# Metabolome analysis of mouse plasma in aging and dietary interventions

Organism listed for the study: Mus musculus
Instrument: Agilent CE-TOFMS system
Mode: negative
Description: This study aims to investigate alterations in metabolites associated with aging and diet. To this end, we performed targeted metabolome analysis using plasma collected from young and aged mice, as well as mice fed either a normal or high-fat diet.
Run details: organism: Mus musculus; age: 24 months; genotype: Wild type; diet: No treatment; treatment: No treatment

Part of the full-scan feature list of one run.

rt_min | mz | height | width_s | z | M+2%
16.41 | 59.563 | 1.8e4 | 5 | - | -
16.43 | 119.504 | 1.7e4 | 5 | - | -
16.47 | 59.222 | 6.3e4 | 17 | - | -
16.50 | 59.392 | 3.0e4 | 9 | - | -
16.51 | 59.307 | 4.3e4 | 8 | - | -
16.51 | 119.243 | 3.9e4 | 18 | - | -
16.51 | 59.428 | 2.6e4 | 9 | - | -
16.56 | 59.231 | 6.3e4 | 10 | - | -
16.56 | 59.280 | 5.1e4 | 8 | - | -
16.60 | 119.326 | 2.7e4 | 5 | - | -
16.60 | 119.440 | 2.1e4 | 7 | - | -
16.62 | 105.018 | 3.7e4 | 17 | - | -
16.67 | 119.199 | 5.2e4 | 9 | - | -
16.67 | 59.392 | 3.0e4 | 46 | - | -
16.68 | 119.440 | 2.1e4 | 4 | - | -
16.69 | 119.313 | 2.9e4 | 24 | - | -
16.70 | 59.455 | 2.4e4 | 4 | - | -
16.71 | 59.222 | 6.3e4 | 42 | - | -
16.72 | 59.231 | 6.3e4 | 4 | - | -
16.79 | 119.204 | 5.3e4 | 10 | - | -
16.79 | 119.243 | 3.9e4 | 10 | - | -
16.79 | 119.301 | 3.0e4 | 8 | - | -
16.79 | 119.326 | 2.8e4 | 8 | - | -
16.79 | 59.540 | 1.9e4 | 4 | - | -
16.80 | 59.280 | 5.0e4 | 7 | - | -
16.83 | 194.048 | 4.0e4 | 6 | - | -
16.85 | 59.307 | 4.2e4 | 7 | - | -
16.88 | 194.053 | 3.7e4 | 5 | - | -
16.95 | 119.313 | 2.9e4 | 25 | - | -
16.99 | 59.240 | 5.4e4 | 42 | - | -
17.04 | 59.231 | 6.2e4 | 14 | - | -
17.04 | 119.236 | 3.9e4 | 10 | - | -
17.04 | 119.301 | 2.9e4 | 15 | - | -
17.05 | 119.204 | 5.2e4 | 11 | - | -
17.05 | 119.243 | 4.0e4 | 11 | - | -
17.08 | 231.064 | 9.4e4 | 15 | 1 | -
17.12 | 119.199 | 5.3e4 | 10 | - | -
17.12 | 119.440 | 2.4e4 | 17 | - | -
17.18 | 119.479 | 1.8e4 | 9 | - | -
17.19 | 119.204 | 5.3e4 | 11 | - | -
17.24 | 119.326 | 2.7e4 | 15 | - | -
17.26 | 59.478 | 2.2e4 | 11 | - | -
17.26 | 119.503 | 1.8e4 | 8 | - | -
17.27 | 59.280 | 5.0e4 | 3 | - | -
17.27 | 59.307 | 4.2e4 | 3 | - | -
17.29 | 105.018 | 3.8e4 | 29 | - | -
17.40 | 59.508 | 2.2e4 | 6 | - | -
17.44 | 59.392 | 3.1e4 | 9 | - | -
17.45 | 59.307 | 4.3e4 | 11 | - | -
17.45 | 105.021 | 3.6e4 | 9 | - | -
17.47 | 59.280 | 5.1e4 | 11 | - | -
17.51 | 59.240 | 5.5e4 | 13 | - | -
17.51 | 59.455 | 2.7e4 | 21 | - | -
17.53 | 59.222 | 6.3e4 | 13 | - | -
17.56 | 119.440 | 2.1e4 | 12 | - | -
17.61 | 105.018 | 3.8e4 | 25 | - | -
17.63 | 59.276 | 5.0e4 | 6 | - | -
17.63 | 59.303 | 4.3e4 | 6 | - | -
17.63 | 119.243 | 4.0e4 | 34 | - | -
17.63 | 119.313 | 3.0e4 | 63 | - | -
17.66 | 59.509 | 2.2e4 | 8 | - | -
17.68 | 59.478 | 2.2e4 | 16 | - | -
17.70 | 59.392 | 3.0e4 | 11 | - | -
17.70 | 59.428 | 2.7e4 | 8 | - | -
17.71 | 59.240 | 5.5e4 | 6 | - | -
17.78 | 119.516 | 1.7e4 | 11 | - | -
17.79 | 59.240 | 5.5e4 | 25 | - | -
17.90 | 119.204 | 5.3e4 | 34 | - | -
17.90 | 105.021 | 3.7e4 | 11 | - | -
17.91 | 59.392 | 3.4e4 | 18 | - | -
17.95 | 59.450 | 2.7e4 | 10 | - | -
18.00 | 119.236 | 3.9e4 | 3 | - | -
18.02 | 59.478 | 2.2e4 | 13 | - | -
18.09 | 59.307 | 4.3e4 | 6 | - | -
18.14 | 105.018 | 3.7e4 | 7 | - | -
18.14 | 119.440 | 2.3e4 | 21 | - | -
18.16 | 59.455 | 2.5e4 | 20 | - | -
18.20 | 59.231 | 6.4e4 | 10 | - | -
18.24 | 119.243 | 3.9e4 | 24 | - | -
18.24 | 105.021 | 3.7e4 | 18 | - | -
18.24 | 119.516 | 1.7e4 | 5 | - | -
18.30 | 119.204 | 5.2e4 | 24 | - | -
18.33 | 59.240 | 5.5e4 | 49 | - | -
18.34 | 119.440 | 2.1e4 | 18 | - | -
18.35 | 59.392 | 3.1e4 | 15 | - | -
18.35 | 59.478 | 2.2e4 | 5 | - | -
18.36 | 105.018 | 3.7e4 | 6 | - | -
18.37 | 119.301 | 2.9e4 | 8 | - | -
18.43 | 59.983 | 1.7e4 | 35 | - | -
18.45 | 119.236 | 4.0e4 | 13 | - | -
18.58 | 119.242 | 3.9e4 | 22 | - | -
18.59 | 119.204 | 5.2e4 | 22 | - | -
18.65 | 59.428 | 2.7e4 | 9 | - | -
18.66 | 59.307 | 4.3e4 | 7 | - | -
18.66 | 59.455 | 2.4e4 | 10 | - | -
18.68 | 119.313 | 3.0e4 | 30 | - | -
18.71 | 105.021 | 3.5e4 | 7 | - | -
18.74 | 59.222 | 6.4e4 | 49 | - | -
18.74 | 59.392 | 3.1e4 | 21 | - | -
18.77 | 59.983 | 1.7e4 | 67 | - | -
